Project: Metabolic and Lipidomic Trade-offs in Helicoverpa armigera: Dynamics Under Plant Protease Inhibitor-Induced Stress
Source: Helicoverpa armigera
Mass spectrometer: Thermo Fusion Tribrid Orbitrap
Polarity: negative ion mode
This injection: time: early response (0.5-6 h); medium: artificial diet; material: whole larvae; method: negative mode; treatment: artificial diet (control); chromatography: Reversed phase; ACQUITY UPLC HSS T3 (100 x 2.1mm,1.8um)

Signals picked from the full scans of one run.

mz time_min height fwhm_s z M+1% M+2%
405.2412 1.53 1.2e5 14 1 23 30
341.2444 1.53 1.1e5 11 1 18 -
494.2525 1.55 2.0e5 12 1 26 4
413.2544 1.55 9.2e4 14 1 22 -
293.2122 1.58 2.7e5 12 1 22 -
309.1746 1.58 9.7e4 12 1 18 -
425.3021 1.61 1.0e6 11 1 25 3
663.2768 1.61 3.2e5 11 1 32 7
731.2642 1.61 1.1e5 9 1 36 -
379.2602 1.61 9.3e4 12 1 27 -
595.2896 1.64 8.4e6 17 1 30 6
311.1689 1.67 2.1e6 17 1 18 5
586.3158 1.67 1.2e5 14 1 32 -
520.2685 1.70 1.0e7 23 1 27 5
476.2764 1.70 1.9e6 12 1 23 3
474.2631 1.73 1.3e7 17 1 25 -
562.3156 1.73 5.6e6 16 1 30 5
498.2629 1.73 2.1e5 19 1 27 6
630.3030 1.73 1.8e5 21 1 33 6
995.5387 1.73 1.6e5 16 1 52 18
949.5334 1.73 1.2e5 16 1 46 21
991.5810 1.73 1.1e5 10 1 56 -
790.5251 1.79 1.2e5 10 1 44 13
315.2540 1.82 3.1e6 12 1 20 2
512.2997 1.82 2.9e5 17 1 24 5
351.2309 1.82 1.1e5 10 1 19 31
405.2760 1.84 1.1e6 14 1 27 3
355.2602 1.87 2.5e6 11 1 19 2
507.2730 1.87 9.5e5 14 1 25 5
542.2503 1.87 6.4e5 24 1 27 -
476.2682 1.87 2.4e5 21 1 19 -
610.2377 1.87 2.2e5 26 1 26 6
485.0688 1.87 1.8e5 12 1 18 9
423.2476 1.90 1.1e5 12 - - -
678.2254 1.90 1.0e5 28 1 29 -
367.2601 1.96 3.7e5 14 1 24 3
518.2894 1.96 1.5e5 14 1 29 -
666.0599 1.96 9.1e4 18 1 39 9
538.3150 2.02 7.4e5 14 1 28 5
450.2625 2.02 2.6e5 16 1 20 -
293.1795 2.02 1.6e5 12 1 12 5
295.2277 2.05 4.1e6 14 1 20 2
571.2887 2.05 5.5e5 14 1 29 6
363.2152 2.05 2.1e5 12 1 22 -
431.2026 2.05 1.0e5 12 1 20 -
293.2123 2.11 6.6e5 14 1 19 3
452.2781 2.11 6.0e5 12 1 23 3
325.1841 2.14 1.9e6 12 1 19 4
381.2757 2.14 6.9e5 12 1 23 3
433.2359 2.14 5.6e5 11 1 22 3
496.2680 2.14 2.7e5 11 1 24 3
393.1716 2.14 1.2e5 11 1 15 5
700.3062 2.20 2.4e5 5 1 31 -
476.2778 2.23 8.0e6 5 - - -
564.3006 2.26 1.2e5 25 - - -
564.3335 2.29 5.9e7 14 1 30 6
476.2802 2.29 4.4e7 21 1 26 4
597.3058 2.29 1.5e6 25 1 30 7
1083.6654 2.29 1.4e6 10 1 65 21
632.3192 2.29 7.8e5 33 1 36 6
504.3105 2.29 4.1e5 16 1 28 5
554.3041 2.29 2.5e5 18 1 31 25
1063.6011 2.29 1.8e5 25 1 52 16
565.3048 2.29 1.2e5 16 - - -
1151.6530 2.29 1.2e5 14 1 60 26
526.3156 2.29 1.1e5 19 1 26 -
279.2334 2.29 1.0e5 21 1 19 -
995.6133 2.32 2.1e6 12 1 52 18
476.3006 2.32 2.0e5 25 1 15 -
588.3071 2.32 9.3e4 16 1 34 -
953.5665 2.35 6.5e5 16 1 51 16
522.2846 2.40 2.3e6 28 1 27 5
476.2649 2.40 3.1e5 19 - - -
479.2958 2.40 1.2e5 19 1 15 -
369.2766 2.43 2.0e5 18 1 24 -
884.5796 2.46 9.5e5 12 1 50 14
297.2438 2.46 8.9e5 26 1 20 2
815.5927 2.46 4.5e5 11 1 49 14
926.6267 2.46 4.2e5 12 1 54 14
893.5841 2.46 3.8e5 9 1 53 16
545.2698 2.46 1.5e5 35 - - -
407.3087 2.46 1.1e5 14 1 10 -
519.3196 2.46 9.2e4 14 1 32 -
407.2924 2.49 1.7e7 16 1 26 3
485.2826 2.49 5.1e6 30 1 32 6
443.2689 2.49 1.8e5 14 1 25 26
470.2891 2.49 1.2e5 12 1 23 -
596.3354 2.49 1.2e5 14 1 36 7
544.2666 2.58 5.6e5 39 - - -
478.2920 2.58 1.9e5 11 - - -
475.2820 2.61 2.2e5 27 - - -
509.2884 2.67 2.3e5 19 1 25 -
612.2535 2.76 1.9e5 28 1 30 6
339.1998 2.79 4.5e5 25 1 21 5
680.2409 2.79 9.8e4 21 1 28 8
561.3285 2.82 1.7e5 14 1 33 7
366.2648 2.88 1.1e5 16 1 24 -
372.2753 2.94 1.6e5 14 1 22 -
540.3309 2.99 6.3e6 16 1 28 5
608.3179 2.99 4.2e5 16 1 32 6
676.3055 2.99 2.1e5 16 1 30 -
744.2931 2.99 1.1e5 16 1 28 9
435.2515 3.11 3.2e5 19 1 23 3
383.2914 3.17 3.9e6 14 1 24 3
451.2788 3.17 2.9e5 12 - - -
519.2662 3.17 1.5e5 12 - - -
587.2537 3.17 8.9e4 11 1 28 7
770.3088 3.23 1.3e5 46 1 36 9
634.3340 3.26 8.4e5 34 1 30 -
702.3215 3.26 3.0e5 41 1 31 9
566.3472 3.29 2.0e7 19 1 29 6
452.2783 3.29 6.6e5 19 1 22 -
506.3252 3.29 1.3e5 18 1 26 -
1087.6946 3.32 3.4e5 12 1 58 19
566.3369 3.32 2.2e5 13 - - -
566.3272 3.37 1.5e5 14 1 24 -
478.2941 3.38 1.4e7 27 1 25 4
546.2815 3.38 5.3e5 37 1 27 -
999.6423 3.38 3.4e5 14 1 57 17
556.3180 3.38 1.3e5 32 - - -
957.5954 3.38 1.1e5 14 1 51 -
1067.6295 3.38 1.0e5 14 1 58 19
614.2689 3.49 1.9e5 37 - - -
470.3489 3.52 9.7e4 16 1 31 -
299.2591 3.55 9.2e4 27 1 19 -
409.3073 3.58 4.6e6 16 1 25 3
477.2961 3.58 2.8e5 18 - - -
545.2824 3.58 1.2e5 18 - - -
592.3620 3.70 1.5e5 14 1 31 8
682.2563 3.70 1.1e5 38 - - -
554.3460 3.88 2.1e5 16 1 26 5
269.2121 3.91 3.1e5 23 1 19 -
447.0916 3.91 1.7e5 14 1 13 9
495.2418 3.94 1.1e5 19 1 26 7
563.3434 4.05 1.3e5 16 1 35 7
529.2803 4.11 1.5e5 17 1 34 6
519.2515 4.11 1.1e5 19 1 31 32
485.2822 4.33 4.8e5 17 1 32 6
389.2461 4.36 5.0e5 17 1 24 33
399.2747 4.36 4.6e5 16 1 24 2
621.3275 4.76 3.7e5 14 1 39 8
653.4058 4.76 2.1e5 14 1 42 -
568.3617 4.82 6.0e5 15 1 34 6
271.2277 4.86 7.9e5 22 1 18 1
701.4268 4.89 1.3e6 16 1 45 11
691.3981 4.89 5.5e5 16 1 42 28
655.4214 4.89 5.3e5 16 1 43 10
718.4170 4.89 1.2e5 16 1 44 12
769.4143 4.89 9.8e4 16 1 46 11
815.4042 4.98 1.3e5 16 1 52 18
795.2733 5.01 3.1e5 11 1 46 14
681.2961 5.01 2.7e5 13 1 37 9
486.2856 5.01 1.1e5 16 - - -
411.3225 5.01 1.0e5 16 1 21 -
327.1266 5.04 2.4e5 14 1 10 -
449.3117 5.04 1.7e5 14 1 26 -
378.3010 5.07 1.1e5 13 1 23 -
497.2575 5.12 4.1e5 14 1 28 4
480.3092 5.21 5.6e5 16 1 25 4
568.3617 5.21 5.6e5 16 1 33 6
613.3510 5.24 1.4e5 12 1 34 25
623.3797 5.27 7.2e5 14 1 37 8
297.2432 5.27 4.4e5 30 1 20 2
585.3576 5.36 3.3e5 14 1 31 5
575.3287 5.36 1.8e5 14 1 33 36
523.2731 5.48 1.0e5 14 1 34 -
463.2886 5.54 1.0e5 16 1 33 -
582.8804 5.57 1.2e5 183 1 11 6
375.2749 5.60 1.5e5 16 1 23 -
365.2461 5.60 9.6e4 11 1 17 30
514.8928 5.63 1.4e5 194 - - -
656.8848 5.63 1.3e5 135 - - -
401.2905 5.66 5.4e5 20 1 25 3
392.3167 5.69 2.7e5 20 1 26 -
597.3280 5.69 1.5e5 16 1 37 10
513.3582 5.72 8.3e5 16 1 37 6
581.3458 5.75 1.3e5 14 1 36 10
391.2618 5.84 8.3e5 23 1 23 32
378.9180 5.84 1.6e5 224 - - -
635.5254 5.84 1.5e5 12 1 37 11
452.9224 5.87 5.2e5 165 1 8 -
384.9349 5.87 4.8e5 165 1 8 3
316.9475 5.87 4.6e5 165 1 6 3
310.9307 5.87 8.9e4 174 1 7 -
279.2327 5.90 1.4e6 18 1 19 2
293.1756 5.90 6.5e5 37 1 18 -
520.9097 5.90 3.7e5 171 - - -
248.9602 5.90 2.6e5 171 1 5 -
605.4420 5.90 2.4e5 51 1 43 -
621.4370 5.90 2.3e5 39 1 44 7
446.9054 5.90 1.4e5 224 1 10 -
424.1556 5.90 1.3e5 20 1 22 -
379.1579 5.93 6.8e5 18 1 15 3
658.3905 5.93 1.3e5 18 1 47 13
464.3142 5.95 3.0e5 14 1 24 3
623.3433 5.95 2.4e5 14 1 34 7
299.2588 6.04 9.5e4 14 1 22 -
466.3298 6.10 9.9e4 14 1 22 -
509.3301 6.25 1.6e5 15 1 29 5
374.9061 6.30 9.6e4 195 - - -
